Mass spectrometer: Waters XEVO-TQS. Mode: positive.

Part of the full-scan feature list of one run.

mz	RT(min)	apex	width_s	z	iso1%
194.140	3.39	4.1e6	16	-	-
115.733	3.39	3.9e6	14	-	-
282.915	3.39	3.6e6	11	-	-
177.242	3.39	3.5e6	21	-	-
193.307	3.39	3.5e6	12	-	-
193.884	3.39	3.4e6	9	-	-
142.231	3.39	2.8e6	7	-	-
158.425	3.41	5.7e6	131	-	-
95.380	3.41	4.4e6	38	-	-
61.009	3.41	4.1e6	31	-	-
162.265	3.41	4.0e6	39	-	-
183.451	3.41	3.9e6	11	-	-
140.759	3.41	3.6e6	15	-	-
162.329	3.41	3.4e6	16	-	-
117.909	3.43	5.6e6	141	-	-
283.171	3.43	4.4e6	12	-	-
143.127	3.43	4.0e6	11	-	-
143.960	3.43	3.5e6	23	-	-
121.366	3.43	3.4e6	20	-	-
88.147	3.43	3.3e6	8	-	-
190.747	3.43	2.8e6	7	-	-
176.602	3.44	4.8e6	80	-	-
194.204	3.44	4.2e6	10	-	-
149.720	3.44	4.1e6	34	-	-
278.946	3.44	3.6e6	19	-	-
161.369	3.44	3.2e6	22	-	-
144.088	3.44	3.0e6	12	-	-
144.600	3.46	6.3e6	225	-	-
149.912	3.46	5.3e6	95	-	-
143.896	3.46	4.7e6	27	-	-
130.006	3.46	4.6e6	39	-	-
58.449	3.46	4.6e6	62	-	-
190.811	3.46	4.0e6	19	-	-
117.589	3.46	4.0e6	24	-	-
129.878	3.46	3.7e6	13	-	-
282.851	3.46	3.4e6	23	-	-
118.229	3.46	3.2e6	13	-	-
117.653	3.48	5.1e6	68	-	-
74.258	3.48	4.6e6	110	-	-
300.964	3.48	4.2e6	39	-	-
198.940	3.48	3.9e6	8	-	-
300.516	3.48	3.7e6	25	-	-
193.820	3.48	3.4e6	26	-	-
427.438	3.48	3.3e6	16	-	-
74.322	3.48	3.0e6	9	-	-
177.114	3.51	6.6e6	175	-	-
300.708	3.51	5.0e6	29	-	-
427.822	3.51	4.1e6	10	-	-
140.375	3.51	3.6e6	9	-	-
226.654	3.51	2.8e6	8	-	-
300.644	3.53	5.2e6	27	-	-
177.178	3.53	4.3e6	94	-	-
118.165	3.53	4.2e6	52	-	-
115.989	3.53	3.6e6	34	-	-
427.758	3.53	3.3e6	17	-	-
118.037	3.54	5.1e6	161	-	-
149.784	3.54	4.4e6	36	-	-
150.232	3.54	4.1e6	9	-	-
134.103	3.54	4.0e6	29	-	-
428.014	3.54	3.9e6	11	-	-
129.942	3.54	3.9e6	15	-	-
193.691	3.54	3.7e6	14	-	-
199.388	3.54	3.6e6	14	-	-
150.104	3.56	3.2e6	13	-	-
191.003	3.56	3.2e6	11	-	-
190.939	3.56	3.1e6	23	-	-
427.886	3.58	5.3e6	4	-	-
116.053	3.58	4.6e6	19	-	-
133.911	3.58	4.2e6	32	-	-
159.193	3.58	4.1e6	28	-	-
100.052	3.58	3.4e6	29	-	-
147.928	3.58	3.3e6	10	-	-
282.467	3.58	2.7e6	7	-	-
143.832	3.59	3.8e6	7	-	-
143.639	3.59	3.5e6	15	-	-
60.881	3.59	3.4e6	7	-	-
102.036	3.59	3.4e6	23	-	-
158.361	3.61	6.0e6	170	-	-
149.272	3.61	3.7e6	17	-	-
149.528	3.61	3.5e6	8	-	-
141.975	3.63	5.8e6	194	-	-
183.515	3.63	5.4e6	201	-	-
200.156	3.63	4.4e6	30	-	-
128.086	3.63	4.0e6	12	-	-
117.973	3.63	3.7e6	28	-	-
149.656	3.63	3.6e6	16	-	-
279.074	3.64	4.8e6	17	-	-
227.102	3.64	4.5e6	8	-	-
115.797	3.64	4.4e6	29	-	-
180.378	3.64	4.3e6	22	-	-
150.168	3.64	4.1e6	53	-	-
99.860	3.64	3.9e6	13	-	-
134.039	3.66	4.2e6	29	-	-
193.628	3.66	3.8e6	12	-	-
282.659	3.68	4.2e6	11	-	-
84.947	3.68	4.2e6	10	-	-
199.580	3.68	3.8e6	49	-	-
427.822	3.68	3.4e6	14	-	-
164.313	3.68	3.3e6	10	-	-
142.231	3.69	4.0e6	9	-	-
